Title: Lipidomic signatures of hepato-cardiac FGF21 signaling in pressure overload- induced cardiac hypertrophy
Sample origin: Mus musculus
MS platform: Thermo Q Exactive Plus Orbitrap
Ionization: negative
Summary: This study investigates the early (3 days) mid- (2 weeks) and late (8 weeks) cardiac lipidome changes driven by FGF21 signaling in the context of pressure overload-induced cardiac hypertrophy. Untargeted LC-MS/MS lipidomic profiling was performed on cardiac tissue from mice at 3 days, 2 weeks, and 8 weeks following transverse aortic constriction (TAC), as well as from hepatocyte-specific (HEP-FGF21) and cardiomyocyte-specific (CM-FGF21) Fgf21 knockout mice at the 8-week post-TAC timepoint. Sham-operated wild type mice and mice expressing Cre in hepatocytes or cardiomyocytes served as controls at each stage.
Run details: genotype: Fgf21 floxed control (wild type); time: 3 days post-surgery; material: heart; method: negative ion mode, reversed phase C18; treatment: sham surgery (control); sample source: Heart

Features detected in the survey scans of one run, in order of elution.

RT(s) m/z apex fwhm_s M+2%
997 156.8970 8.3e4 13 -
997 240.8707 7.3e4 10 -
997 194.9234 7.2e4 13 -
997 251.8853 6.7e4 5 -
997 185.8940 6.3e4 5 -
997 162.8923 1.2e5 20 -
997 323.0139 8.8e4 87 -
997 878.5934 8.8e4 8 -
997 287.9039 8.1e4 13 -
997 547.0218 6.9e4 45 -
998 469.0297 8.7e4 35 -
998 699.4983 7.6e4 54 -
999 235.8198 1.3e5 10 -
1000 1432.0258 6.4e4 8 -
1000 236.9954 6.1e4 40 -
1001 355.0204 9.7e4 188 -
1001 601.0305 6.4e4 124 -
1002 307.9044 6.4e4 13 -
1002 1004.8662 1.3e5 4 -
1002 569.0240 6.7e4 83 -
1003 185.9102 1.2e5 10 -
1003 244.9169 7.9e4 26 -
1003 289.8439 6.8e4 14 -
1009 277.8750 2.3e5 82 -
1009 273.0170 7.4e4 69 -
1009 487.0205 6.6e4 192 -
1009 433.0120 6.3e4 103 -
1009 551.0333 6.2e4 74 -
1011 451.0393 6.8e4 62 -
1011 209.0036 6.7e4 49 -
1011 904.8359 1.4e5 2 -
1011 221.8292 1.2e5 80 -
1012 246.8949 1.1e5 26 -
1012 200.8505 6.5e4 15 -
1012 316.8630 7.9e4 28 -
1012 930.8510 7.8e4 4 -
1013 341.8850 1.2e5 44 -
1013 222.8403 9.7e4 32 -
1013 255.7910 8.4e4 42 -
1013 351.0093 7.5e4 87 -
1013 356.9150 6.6e4 25 -
1013 222.9995 6.2e4 126 -
1014 217.9005 2.8e5 33 -
1014 236.8167 1.6e5 9 -
1014 209.8221 1.5e5 16 -
1014 253.7939 1.4e5 17 -
1014 244.9531 1.2e5 26 -
1014 312.7695 1.1e5 12 -
1014 229.8042 1.1e5 12 -
1014 294.9506 9.5e4 12 -
1014 213.8650 9.0e4 10 -
1014 405.0172 8.5e4 146 -
1014 206.9720 8.3e4 102 -
1014 276.9236 6.5e4 36 -
1015 195.8544 3.2e5 32 -
1015 199.8503 3.0e5 70 -
1015 174.8279 2.3e5 9 -
1015 191.8559 2.1e5 6 -
1015 215.8454 1.5e5 64 -
1015 199.8484 1.3e5 12 -
1015 174.8262 1.2e5 8 -
1015 235.8198 1.2e5 7 -
1015 183.9257 1.1e5 5 -
1015 314.7666 1.1e5 9 -
1015 241.8565 9.6e4 9 -
1015 169.8303 9.6e4 5 -
1015 268.8758 9.3e4 10 -
1015 294.8969 8.7e4 18 -
1015 279.8721 8.4e4 59 -
1015 333.0187 7.3e4 17 -
1015 724.4876 6.7e4 4 -
1015 161.8884 6.6e4 4 -
1015 182.9184 6.3e4 11 -
1015 280.9141 6.2e4 25 -
1016 314.8660 2.5e5 28 -
1016 164.8383 2.1e5 7 -
1016 162.8413 2.0e5 8 -
1016 197.9624 2.0e5 5 -
1016 203.9402 1.6e5 8 -
1016 183.8970 1.4e5 6 -
1016 256.9064 1.3e5 32 -
1016 226.9088 1.2e5 33 -
1016 261.9143 1.2e5 6 -
1016 275.1657 1.0e5 5 -
1016 164.8880 8.8e4 7 -
1016 332.8271 8.3e4 6 -
1016 176.8250 8.2e4 8 -
1016 201.8472 7.4e4 14 -
1016 200.8872 7.3e4 6 -
1016 339.7884 7.1e4 14 -
1016 180.9723 7.0e4 5 -
1016 251.8853 6.8e4 6 -
1016 223.9842 6.5e4 6 -
1016 331.8294 6.3e4 6 -
1016 673.4824 1.9e5 72 -
1016 213.9104 1.4e5 10 -
1016 210.9160 1.1e5 10 -
1016 173.8680 8.7e4 6 -
1016 287.8468 8.6e4 42 -
1016 437.0235 8.0e4 145 -
1016 231.8013 7.6e4 12 -
1016 200.8920 7.2e4 17 -
1016 423.0080 7.1e4 75 -
1016 239.0924 6.6e4 20 -
1017 341.0045 1.0e5 138 -
1017 337.0300 7.5e4 72 -
1017 243.8536 6.8e4 8 -
1018 185.9103 1.3e5 13 -
1018 365.0248 6.5e4 52 -
1020 220.8325 9.5e4 85 -
1020 443.8239 7.7e4 19 -
1020 212.9972 7.0e4 13 -
1021 246.8950 1.1e5 41 -
1021 501.0363 7.8e4 34 -
1021 245.0042 6.8e4 6 -
1022 192.9885 9.0e4 155 -
1023 391.0019 6.8e4 87 -
1024 519.0268 6.4e4 88 -
1024 401.8813 1.9e5 51 -
1024 308.9983 8.0e4 143 -
1025 387.0270 7.1e4 68 -
1027 455.0142 7.4e4 129 -
1028 241.0104 9.0e4 159 -
1028 186.9979 7.1e4 171 -
1028 402.8815 6.3e4 47 -
1028 278.8751 6.3e4 68 -
1029 445.8208 6.8e4 18 -
1030 218.9881 1.3e5 77 -
1031 932.8675 1.4e5 3 -
1033 212.9973 6.6e4 6 -
1034 236.8167 1.1e5 6 -
1034 249.8920 9.2e4 53 -
1034 244.9531 1.1e5 7 -
1034 183.8970 6.4e4 6 -
1035 157.8998 1.1e5 60 -
1036 358.9955 7.5e4 129 -
1037 276.9918 6.6e4 163 -
1040 350.9892 6.8e4 45 -
1043 164.8382 6.4e4 7 -
1043 245.0043 6.3e4 4 -
1043 218.9881 1.0e5 5 -
1048 960.8981 6.3e4 3 -
1051 219.8748 3.2e5 8 -
1051 164.8383 7.3e4 13 -
1051 583.0398 6.3e4 184 -
1053 183.9257 8.0e4 2 -
1054 268.9859 7.2e4 182 -
1059 218.9881 1.1e5 5 -
1060 204.9887 6.4e4 164 -
1062 218.9880 1.2e5 6 -
1062 226.9945 1.0e5 166 -
1063 194.9879 7.9e4 143 -
1067 164.8383 7.3e4 17 -
1069 246.8950 6.9e4 14 -
1075 218.9881 1.1e5 18 -
1077 164.8382 6.2e4 4 -
1079 224.8810 7.0e4 8 -
1084 180.9884 9.8e4 153 -
1085 323.8119 7.1e4 54 -
1088 319.8176 1.8e5 70 -
1090 1190.0645 2.8e5 3 45
1091 505.3333 7.4e4 86 -
1091 164.8383 6.7e4 8 -
1092 261.7753 1.3e5 62 -
1095 225.7980 6.3e4 64 -
1102 218.9881 1.1e5 33 -
1103 201.8013 2.8e5 60 -
1103 321.8147 2.1e5 63 -
1103 263.7725 1.6e5 58 -
1103 193.8148 1.2e5 57 -
1104 1304.1315 7.8e4 3 -
1105 164.8381 1.2e5 2 -
1106 155.8645 2.4e5 47 -
1106 167.8333 2.2e5 6 -
1106 234.8197 1.5e5 4 -
1106 162.8413 1.4e5 6 -
1106 581.5274 1.1e5 73 -
1106 257.8194 6.8e4 7 -
1106 325.1809 6.6e4 112 -
1114 160.8409 7.1e4 71 -
1117 297.1534 2.0e5 74 -
1117 326.1885 1.1e5 60 -
1117 164.8384 1.1e5 6 -
1117 609.5585 8.9e4 53 -
1117 379.2694 8.4e4 89 -
1119 265.1482 7.8e4 60 -
1119 180.8586 8.3e4 45 -
1120 222.8839 3.1e5 2 -
1123 218.9881 9.5e4 5 -
1124 311.1641 7.9e4 47 -
1124 459.3277 8.8e4 86 -
1124 340.2040 7.0e4 52 -
1125 164.8383 7.0e4 4 -
1127 207.1384 1.4e5 121 -
1129 218.9880 8.8e4 3 -
1130 312.1728 9.0e4 56 -
1138 422.3286 1.5e5 4 -
1138 450.3598 9.1e4 5 -
1138 187.9410 1.7e5 11 -
1138 259.1190 6.6e4 16 -
1139 197.8514 2.6e5 2 -
1139 195.8545 2.2e5 2 -
1139 174.8280 1.6e5 2 -
1139 217.8778 1.2e5 2 -
1139 174.8263 9.4e4 2 -
1140 206.9721 1.7e5 4 -
1140 221.0243 7.8e4 5 -
1140 294.9507 7.3e4 9 -
1140 351.0093 6.7e4 14 -
1141 433.0122 6.9e4 7 -
1142 316.9484 2.7e5 3 -
1142 384.9364 1.9e5 3 -
1142 452.9236 1.9e5 3 -
1142 588.8987 1.6e5 3 -
1142 520.9109 1.5e5 3 -
1142 396.8917 1.3e5 6 -
1142 656.8863 1.2e5 3 -
1142 329.9024 1.2e5 9 -
1142 180.9722 1.1e5 5 -
1142 257.0055 7.4e4 8 -
1142 328.9046 7.0e4 6 -
1142 724.8739 6.2e4 3 -
1143 218.9881 9.9e4 28 -
1143 261.9143 8.8e4 24 -
1143 226.9625 8.0e4 11 -
1143 465.8768 6.2e4 8 -
1144 249.9782 2.2e5 5 -
1144 235.9259 1.3e5 4 -
1144 187.9773 8.5e4 10 -
1146 356.9150 1.2e5 12 -
1147 229.8612 2.1e5 4 -
1148 186.1027 2.8e5 13 -
1148 222.8403 2.4e5 12 -
1148 301.9559 1.3e5 9 -
1148 157.8997 9.0e4 21 -
1148 511.8666 6.3e4 10 -
1148 401.8812 2.3e5 13 11
1148 417.8763 1.8e5 22 -
1148 216.8455 1.4e5 16 -
1148 283.7817 6.9e4 13 -
1148 312.8316 6.5e4 10 -
1149 243.9135 1.2e5 11 -
1149 288.9040 9.3e4 10 -
1149 201.8486 9.2e4 20 -
1149 213.8508 7.7e4 13 -
1149 183.8551 9.7e4 8 -
1149 203.8565 6.7e4 18 -
1150 256.9064 2.6e5 20 -
1150 229.8612 2.3e5 14 -
1150 220.8868 1.7e5 10 -
1150 627.7591 6.8e4 14 -
1151 478.8304 1.2e5 15 -
1158 228.8534 6.8e4 19 -
1167 256.9065 1.8e5 19 -
1167 220.8868 2.6e5 3 -
1167 222.8839 1.6e5 3 -
1168 218.9880 1.0e5 22 -
1171 325.1848 6.8e4 12 -
1172 159.9744 2.0e5 12 -
1175 202.8563 2.7e5 9 -
1177 215.8453 2.5e5 11 -
